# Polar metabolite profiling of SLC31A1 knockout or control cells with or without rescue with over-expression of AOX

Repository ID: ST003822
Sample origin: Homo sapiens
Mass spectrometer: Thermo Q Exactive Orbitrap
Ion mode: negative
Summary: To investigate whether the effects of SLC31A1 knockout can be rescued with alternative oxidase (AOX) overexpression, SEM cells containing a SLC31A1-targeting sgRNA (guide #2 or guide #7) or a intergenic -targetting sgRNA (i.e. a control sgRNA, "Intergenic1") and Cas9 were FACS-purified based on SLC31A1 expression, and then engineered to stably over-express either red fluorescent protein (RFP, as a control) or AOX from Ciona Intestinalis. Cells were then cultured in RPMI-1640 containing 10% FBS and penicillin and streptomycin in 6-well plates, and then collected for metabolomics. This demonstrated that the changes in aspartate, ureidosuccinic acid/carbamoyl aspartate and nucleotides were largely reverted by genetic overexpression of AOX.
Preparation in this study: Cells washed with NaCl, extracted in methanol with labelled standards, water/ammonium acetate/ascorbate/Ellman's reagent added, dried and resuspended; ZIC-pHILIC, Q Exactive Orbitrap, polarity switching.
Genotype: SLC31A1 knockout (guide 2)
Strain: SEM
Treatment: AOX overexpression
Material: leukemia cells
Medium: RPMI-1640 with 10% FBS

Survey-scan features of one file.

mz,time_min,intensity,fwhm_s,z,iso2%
231.941,18.05,7.1e4,4,-,-
354.861,18.05,7.0e4,6,-,-
189.943,18.07,7.2e5,32,-,-
162.970,18.07,1.8e5,9,-,-
707.773,18.07,1.6e5,9,-,-
116.963,18.07,1.3e5,6,-,-
199.955,18.07,1.1e5,16,-,-
161.952,18.07,1.1e5,7,-,-
402.372,18.07,8.1e4,4,-,-
163.015,18.10,2.4e5,16,-,-
684.113,18.10,1.5e5,3,-,-
146.987,18.10,1.2e5,19,-,-
103.028,18.10,1.1e5,10,-,-
191.951,18.10,8.8e4,6,-,-
898.712,18.10,8.7e4,6,-,-
271.962,18.10,8.0e4,6,-,-
286.974,18.10,7.9e4,7,-,-
246.981,18.10,7.8e4,13,-,-
356.905,18.10,7.4e4,7,-,-
162.953,18.12,4.9e5,12,-,-
726.781,18.12,1.5e5,7,-,-
112.987,18.12,1.4e5,9,-,-
294.890,18.12,1.3e5,6,-,-
200.958,18.14,1.3e5,25,-,-
102.990,18.14,8.6e4,19,-,-
878.712,18.17,1.0e5,9,-,-
694.765,18.17,7.2e4,9,-,-
220.919,18.17,7.0e4,4,-,-
266.929,18.19,1.4e5,21,-,-
673.770,18.19,3.3e5,9,-,-
620.786,18.19,2.7e5,10,1,-
799.731,18.19,2.6e5,6,-,-
852.715,18.19,2.5e5,7,-,-
567.802,18.19,2.4e5,8,-,-
746.748,18.19,2.3e5,10,-,-
587.799,18.19,1.9e5,7,-,-
188.931,18.19,1.4e5,7,-,-
257.982,18.19,1.1e5,4,-,-
191.020,18.19,7.5e4,6,-,-
726.751,18.22,2.6e5,9,-,-
779.735,18.22,2.4e5,9,-,-
832.717,18.22,2.3e5,7,-,-
409.357,18.22,1.0e5,12,-,-
693.767,18.24,3.4e5,7,-,-
946.672,18.24,2.8e5,9,-,-
640.783,18.24,2.2e5,12,1,-
461.838,18.24,1.5e5,9,-,-
905.696,18.24,1.1e5,7,-,-
356.375,18.24,1.1e5,7,2,-
177.031,18.24,8.3e4,4,-,-
408.856,18.26,9.6e5,9,1,-
375.869,18.26,7.4e5,12,1,-
418.840,18.26,1.8e5,12,-,-
432.874,18.26,1.3e5,12,-,-
595.786,18.26,1.1e5,9,-,-
498.846,18.26,8.2e4,15,-,-
522.806,18.27,1.0e6,12,1,9
355.873,18.27,1.0e6,11,1,-
628.774,18.27,7.0e5,12,1,9
734.739,18.27,4.7e5,10,1,-
840.707,18.27,4.2e5,12,-,-
326.909,18.27,2.4e5,15,-,-
681.757,18.27,2.2e5,7,-,-
648.770,18.27,1.9e5,7,1,-
309.894,18.27,1.9e5,18,-,-
668.765,18.27,1.8e5,10,1,-
754.737,18.27,1.6e5,7,-,-
701.754,18.27,1.6e5,9,-,-
415.859,18.27,1.2e5,12,-,-
807.718,18.27,1.1e5,6,-,-
500.824,18.27,9.9e4,11,-,-
924.686,18.27,9.8e4,6,-,-
860.704,18.27,9.4e4,4,-,-
774.733,18.27,8.5e4,9,-,-
293.899,18.27,7.8e4,15,-,-
694.094,18.27,7.2e4,4,-,-
376.372,18.27,7.1e4,12,-,-
481.830,18.29,7.5e4,12,-,-
562.801,18.29,6.3e5,12,1,12
284.899,18.29,4.4e5,14,-,-
312.876,18.29,3.4e5,15,-,-
311.881,18.29,2.1e5,13,-,-
392.881,18.29,1.7e5,15,-,-
342.884,18.29,1.5e5,24,-,-
689.744,18.29,1.4e5,7,1,-
636.760,18.29,1.3e5,7,1,-
112.988,18.29,1.2e5,10,-,-
962.646,18.29,1.2e5,7,-,-
325.925,18.29,1.2e5,14,-,-
762.724,18.29,1.1e5,6,-,-
684.742,18.29,1.1e5,12,-,-
787.722,18.29,1.1e5,6,-,-
163.017,18.29,9.9e4,10,-,-
359.871,18.29,7.5e4,12,-,-
578.774,18.32,2.9e5,15,1,19
856.681,18.32,2.8e5,9,-,-
750.715,18.32,2.7e5,10,-,-
575.789,18.32,1.6e5,9,-,-
709.740,18.32,1.4e5,6,-,-
469.824,18.32,1.1e5,7,-,-
795.709,18.32,1.0e5,6,-,-
742.725,18.32,9.6e4,9,-,-
583.777,18.32,8.7e4,7,1,-
778.697,18.32,6.9e4,8,-,-
656.756,18.34,1.0e5,9,-,-
664.743,18.34,9.7e4,6,-,-
697.732,18.34,8.2e4,8,1,-
603.773,18.34,7.7e4,11,1,-
538.780,18.34,5.2e5,15,1,17
363.860,18.34,4.0e5,10,1,-
644.747,18.34,3.4e5,11,1,23
424.829,18.34,2.8e5,15,1,-
269.901,18.34,2.5e5,20,-,-
285.933,18.34,2.4e5,18,-,-
383.857,18.34,2.1e5,11,-,-
371.848,18.34,1.5e5,25,1,-
391.842,18.34,1.5e5,12,-,-
272.901,18.34,1.2e5,18,-,-
978.618,18.34,9.4e4,8,-,-
477.811,18.34,8.3e4,9,-,-
652.735,18.34,8.3e4,14,-,-
312.894,18.34,7.1e4,18,-,-
432.817,18.36,1.5e6,20,1,13
286.917,18.36,2.9e5,20,-,-
594.748,18.36,1.9e5,24,-,-
472.809,18.37,8.0e5,16,1,15
328.850,18.37,3.3e5,20,-,-
660.721,18.37,2.3e5,26,-,-
766.689,18.37,1.8e5,14,-,-
288.896,18.37,1.8e5,8,-,-
872.654,18.37,1.6e5,12,-,-
485.798,18.37,1.2e5,9,-,-
994.592,18.37,1.1e5,14,-,-
206.929,18.37,9.2e4,24,-,-
611.762,18.37,9.1e4,9,1,-
619.749,18.37,7.7e4,13,-,-
599.750,18.37,7.0e4,12,-,-
490.781,18.39,8.5e4,23,-,-
366.845,18.39,1.5e6,20,-,-
161.958,18.39,3.5e5,27,-,-
368.843,18.39,2.3e5,18,1,-
302.891,18.39,1.6e5,24,-,-
219.961,18.39,1.3e5,20,-,-
98.025,18.39,1.3e5,21,-,-
448.847,18.39,8.6e4,15,-,-
556.754,18.39,8.1e4,21,-,-
514.819,18.39,7.5e4,12,-,-
607.737,18.39,6.7e4,27,1,-
700.715,18.39,6.7e4,35,-,-
554.756,18.41,3.0e5,26,-,-
139.976,18.42,1.4e6,9,-,-
206.912,18.42,5.8e5,26,-,-
488.783,18.42,4.3e5,21,-,-
220.945,18.42,3.1e5,21,-,-
200.942,18.42,1.3e5,32,-,-
304.870,18.42,1.2e5,18,-,-
203.929,18.42,1.2e5,26,-,-
325.868,18.42,1.1e5,15,-,-
532.772,18.42,8.2e4,17,-,-
382.819,18.44,6.9e5,20,-,-
384.817,18.44,1.5e5,20,-,-
676.697,18.44,1.4e5,21,-,-
782.662,18.44,1.3e5,26,-,-
888.628,18.44,1.2e5,34,-,-
285.875,18.44,1.1e5,19,-,-
610.724,18.44,1.1e5,20,-,-
300.873,18.44,9.4e4,14,-,-
342.826,18.46,8.5e5,18,1,-
276.854,18.47,7.9e5,18,1,-
448.790,18.47,7.0e5,21,1,23
198.906,18.47,5.3e5,21,-,-
154.916,18.47,3.8e5,20,-,-
140.940,18.47,3.0e5,27,-,-
118.958,18.47,2.7e5,26,-,-
570.730,18.47,1.9e5,20,-,-
440.804,18.47,1.6e5,20,-,-
97.984,18.47,1.1e5,26,-,-
301.907,18.47,8.8e4,17,-,-
379.834,18.47,8.3e4,26,-,-
282.903,18.47,6.7e4,26,-,-
480.738,18.47,6.7e4,16,-,-
139.976,18.49,1.4e6,8,-,-
394.966,18.49,1.0e6,3,1,9
236.861,18.49,7.1e5,17,-,-
194.908,18.49,5.0e5,20,-,-
398.793,18.49,2.1e5,16,-,-
180.952,18.49,1.9e5,27,-,-
141.974,18.49,1.2e5,26,-,-
904.601,18.49,9.4e4,23,-,-
493.785,18.49,9.3e4,24,-,-
692.671,18.49,8.6e4,15,-,-
400.791,18.49,8.4e4,14,-,-
166.937,18.49,7.4e4,20,-,-
572.728,18.49,7.0e4,17,-,-
156.914,18.49,7.0e4,20,-,-
163.937,18.49,6.9e4,17,-,-
504.756,18.51,1.8e5,18,-,-
160.950,18.52,1.2e6,26,-,-
344.824,18.52,1.8e5,18,-,-
798.636,18.52,1.2e5,17,-,-
